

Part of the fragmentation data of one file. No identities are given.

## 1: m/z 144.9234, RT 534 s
115.9209,1.00
116.9287,0.04

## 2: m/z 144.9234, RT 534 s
115.9208,1.00
116.9286,0.03

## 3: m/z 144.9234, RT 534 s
115.9208,1.00
116.9287,0.04

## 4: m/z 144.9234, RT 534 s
115.9208,1.00
116.9286,0.04

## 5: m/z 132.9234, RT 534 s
115.9208,1.00
132.9234,0.10

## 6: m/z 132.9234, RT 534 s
115.9208,1.00
132.9235,0.10

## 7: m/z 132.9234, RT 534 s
115.9208,1.00
132.9235,0.10

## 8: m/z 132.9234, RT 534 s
115.9208,1.00
132.9234,0.10

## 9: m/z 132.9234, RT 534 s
115.9207,1.00
132.9233,0.09

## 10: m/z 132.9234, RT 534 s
115.9208,1.00
132.9234,0.09

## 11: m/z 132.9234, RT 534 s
115.9208,1.00
132.9236,0.09

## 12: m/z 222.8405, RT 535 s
115.9206,1.00
116.9283,0.42
144.9231,0.25
99.9257,0.18
134.8944,0.14
100.9335,0.12
116.9208,0.11
183.9339,0.10
146.9656,0.06
113.9261,0.05
117.9284,0.05
136.8914,0.05
132.9232,0.04
112.9855,0.03

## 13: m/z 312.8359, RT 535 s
115.9207,1.00
144.9235,0.81
200.8590,0.22
222.8409,0.05
292.9834,0.05
99.9257,0.03

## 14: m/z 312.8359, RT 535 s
115.9208,1.00
144.9235,0.85
200.8589,0.22
292.9831,0.08
222.8409,0.05

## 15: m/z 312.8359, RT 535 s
115.9209,1.00
144.9236,0.82
292.9834,0.28
200.8590,0.22
222.8408,0.06
160.8422,0.05
268.9830,0.05

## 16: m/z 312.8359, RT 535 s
115.9207,1.00
144.9235,0.82
292.9834,0.55
200.8587,0.21
160.8421,0.17
242.9859,0.08

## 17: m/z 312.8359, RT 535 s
115.9208,1.00
144.9235,0.77
292.9834,0.38
200.8589,0.21
160.8422,0.10

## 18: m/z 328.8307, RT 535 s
115.9205,1.00
99.9256,0.94
116.9283,0.92
144.9231,0.27
199.8507,0.24
160.9180,0.19
222.8404,0.12

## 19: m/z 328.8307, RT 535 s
115.9208,1.00
99.9259,0.92
116.9287,0.92
144.9236,0.28
199.8512,0.22
160.9184,0.21

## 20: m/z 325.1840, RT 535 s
325.1845,1.00
304.9833,0.13
183.0121,0.03

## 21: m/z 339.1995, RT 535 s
339.2000,1.00
183.0119,0.03

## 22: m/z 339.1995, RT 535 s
339.2000,1.00
183.0120,0.04
146.9661,0.02

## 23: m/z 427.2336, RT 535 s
427.2341,1.00
342.9797,0.08
115.9207,0.06
174.9526,0.06
177.9033,0.05
176.8955,0.04
173.9447,0.04
412.2107,0.03
99.9257,0.03
194.9060,0.03

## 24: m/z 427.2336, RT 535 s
427.2340,1.00
342.9797,0.15
115.9208,0.06
174.9526,0.05
177.9032,0.05
176.8954,0.04
173.9445,0.04
412.2108,0.03

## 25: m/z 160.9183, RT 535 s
160.9182,1.00

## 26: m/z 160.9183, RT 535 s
99.9258,1.00
116.9285,0.12
115.9206,0.12

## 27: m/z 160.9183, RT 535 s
99.9258,1.00
115.9207,0.13
116.9285,0.10

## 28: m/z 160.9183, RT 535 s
99.9259,1.00
115.9207,0.28
116.9286,0.25

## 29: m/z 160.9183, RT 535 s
99.9258,1.00
115.9206,0.19
116.9284,0.17

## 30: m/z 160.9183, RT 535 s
99.9258,1.00
115.9207,0.29
116.9286,0.25

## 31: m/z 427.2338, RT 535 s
427.2338,1.00

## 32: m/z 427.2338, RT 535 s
427.2342,1.00
342.9796,0.07
115.9205,0.06
174.9521,0.06
177.9028,0.05
176.8950,0.04
173.9442,0.04
412.2109,0.03
99.9255,0.03
194.9057,0.02

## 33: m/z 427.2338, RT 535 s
427.2339,1.00
342.9796,0.13
115.9205,0.06
174.9522,0.05
177.9029,0.05
176.8949,0.05
173.9441,0.04
412.2106,0.03

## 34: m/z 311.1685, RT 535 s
115.9208,1.00
116.9285,0.40
144.9235,0.26
99.9259,0.16
134.8947,0.13
100.9337,0.12
116.9211,0.12
183.9344,0.10
146.9660,0.05
113.9264,0.05
132.9235,0.05
117.9287,0.05
136.8917,0.04
112.9858,0.03
117.9191,0.03
145.9236,0.03

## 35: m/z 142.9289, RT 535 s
113.9263,1.00
92.9957,0.14

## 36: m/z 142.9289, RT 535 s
113.9263,1.00
92.9957,0.20

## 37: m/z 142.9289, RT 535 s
113.9263,1.00
92.9957,0.11

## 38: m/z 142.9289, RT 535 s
113.9263,1.00
92.9957,0.31

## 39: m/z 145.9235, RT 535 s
116.9209,1.00
115.9208,0.39
61.9880,0.08

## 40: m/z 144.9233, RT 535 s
115.9207,1.00
116.9285,0.03
